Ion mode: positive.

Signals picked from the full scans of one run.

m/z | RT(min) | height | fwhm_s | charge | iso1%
112.954 | 0.08 | 1.0e1 | 4 | - | -
117.929 | 0.08 | 1.5e1 | 4 | - | -
159.966 | 0.13 | 1.1e1 | 4 | - | -
157.999 | 0.16 | 1.2e1 | 3 | - | -
113.961 | 0.20 | 5.4e1 | 30 | - | -
186.956 | 0.20 | 3.1e1 | 6 | - | -
143.953 | 0.22 | 2.1e1 | 10 | - | -
114.967 | 0.23 | 1.4e1 | 7 | - | -
128.945 | 0.25 | 4.6e1 | 10 | - | -
118.938 | 0.27 | 1.1e1 | 5 | - | -
130.962 | 0.30 | 4.1e1 | 13 | - | -
142.952 | 0.36 | 1.4e1 | 4 | - | -
128.947 | 0.38 | 4.7e1 | 18 | - | -
135.938 | 0.38 | 1.2e1 | 5 | - | -
117.929 | 0.41 | 1.8e1 | 7 | - | -
114.962 | 0.41 | 1.1e1 | 4 | - | -
139.959 | 0.42 | 1.2e1 | 18 | - | -
135.944 | 0.45 | 1.0e1 | 5 | - | -
117.933 | 0.49 | 2.3e1 | 10 | - | -
130.959 | 0.50 | 3.2e1 | 4 | - | -
143.958 | 0.57 | 2.2e1 | 8 | - | -
117.936 | 0.58 | 1.7e1 | 6 | - | -
186.957 | 0.60 | 2.6e1 | 6 | - | -
112.955 | 0.60 | 1.5e1 | 5 | - | -
145.931 | 0.63 | 2.9e1 | 3 | - | -
113.963 | 0.64 | 3.6e1 | 9 | - | -
186.954 | 0.64 | 2.3e1 | 3 | - | -
129.135 | 0.68 | 1.8e1 | 4 | - | -
146.164 | 0.68 | 6.9e1 | 4 | - | -
297.940 | 0.70 | 3.5e1 | 4 | - | -
112.965 | 0.71 | 6.5e1 | 5 | - | -
584.872 | 0.71 | 4.5e1 | 4 | - | -
726.848 | 0.71 | 4.4e1 | 3 | 1 | 51
615.846 | 0.71 | 3.8e1 | 3 | - | -
499.888 | 0.71 | 3.7e1 | 4 | - | -
583.873 | 0.71 | 3.6e1 | 3 | - | -
110.675 | 0.71 | 2.5e1 | 3 | - | -
898.777 | 0.71 | 1.8e1 | 3 | - | -
455.850 | 0.71 | 1.8e1 | 3 | - | -
760.808 | 0.71 | 1.4e1 | 3 | - | -
788.788 | 0.71 | 1.0e1 | 3 | - | -
255.933 | 0.72 | 6.4e1 | 2 | - | -
611.872 | 0.72 | 5.1e1 | 4 | - | -
130.016 | 0.72 | 4.1e1 | 3 | - | -
110.313 | 0.72 | 2.7e1 | 3 | - | -
482.847 | 0.72 | 2.6e1 | 3 | - | -
153.025 | 0.72 | 2.5e1 | 3 | - | -
110.260 | 0.72 | 1.2e1 | 3 | - | -
107.959 | 0.72 | 9.9e0 | 4 | - | -
226.983 | 0.73 | 5.0e1 | 4 | - | -
100.022 | 0.73 | 4.3e1 | 5 | - | -
149.950 | 0.73 | 3.0e1 | 3 | - | -
701.785 | 0.73 | 2.7e1 | 4 | - | -
444.788 | 0.77 | 5.6e1 | 2 | - | -
694.664 | 0.78 | 6.2e1 | 4 | - | -
1007.478 | 0.79 | 6.1e1 | 3 | - | -
1476.224 | 0.79 | 5.5e1 | 2 | - | -
131.049 | 0.85 | 6.7e1 | 3 | - | -
120.063 | 0.85 | 5.7e1 | 5 | - | -
258.104 | 0.85 | 3.0e1 | 3 | - | -
176.887 | 0.85 | 3.1e1 | 3 | - | -
262.101 | 0.87 | 3.9e1 | 4 | - | -
118.082 | 0.87 | 2.9e1 | 3 | - | -
252.973 | 0.87 | 2.6e1 | 3 | - | -
305.132 | 0.89 | 5.4e1 | 4 | - | -
166.912 | 0.90 | 3.0e1 | 2 | - | -
261.031 | 0.93 | 6.5e1 | 3 | - | -
666.156 | 0.94 | 6.8e1 | 2 | - | -
491.168 | 0.94 | 5.9e1 | 3 | - | -
360.144 | 0.94 | 3.6e1 | 3 | - | -
106.046 | 0.94 | 2.5e1 | 5 | - | -
1038.798 | 0.94 | 2.4e1 | 4 | - | -
1080.238 | 0.95 | 3.7e1 | 2 | - | -
115.033 | 0.95 | 2.6e1 | 5 | - | -
576.084 | 0.96 | 6.9e1 | 4 | - | -
322.076 | 0.96 | 6.5e1 | 3 | - | -
414.029 | 0.96 | 3.1e1 | 4 | - | -
805.151 | 0.96 | 5.0e1 | 6 | 1 | 51
776.093 | 0.96 | 5.0e1 | 7 | - | -
558.077 | 0.96 | 4.5e1 | 4 | - | -
744.083 | 0.96 | 4.1e1 | 3 | - | -
775.113 | 0.96 | 3.3e1 | 5 | - | -
275.989 | 0.96 | 3.2e1 | 3 | - | -
1203.205 | 0.97 | 2.8e1 | 3 | - | -
455.009 | 0.98 | 6.5e1 | 3 | - | -
861.107 | 0.98 | 4.6e1 | 3 | - | -
518.996 | 0.98 | 4.5e1 | 5 | - | -
681.105 | 0.98 | 2.6e1 | 3 | - | -
120.066 | 0.98 | 1.8e1 | 8 | - | -
799.096 | 0.99 | 6.1e1 | 3 | - | -
553.044 | 0.99 | 4.9e1 | 5 | - | -
1216.144 | 0.99 | 2.2e1 | 5 | - | -
591.004 | 0.99 | 2.0e1 | 5 | - | -
397.025 | 1.00 | 2.3e1 | 2 | - | -
912.028 | 1.00 | 2.0e1 | 4 | - | -
138.049 | 1.00 | 1.1e1 | 5 | - | -
307.078 | 1.01 | 1.8e1 | 3 | - | -
133.059 | 1.01 | 4.8e1 | 5 | - | -
106.044 | 1.01 | 1.4e1 | 4 | - | -
493.989 | 1.01 | 1.3e1 | 5 | - | -
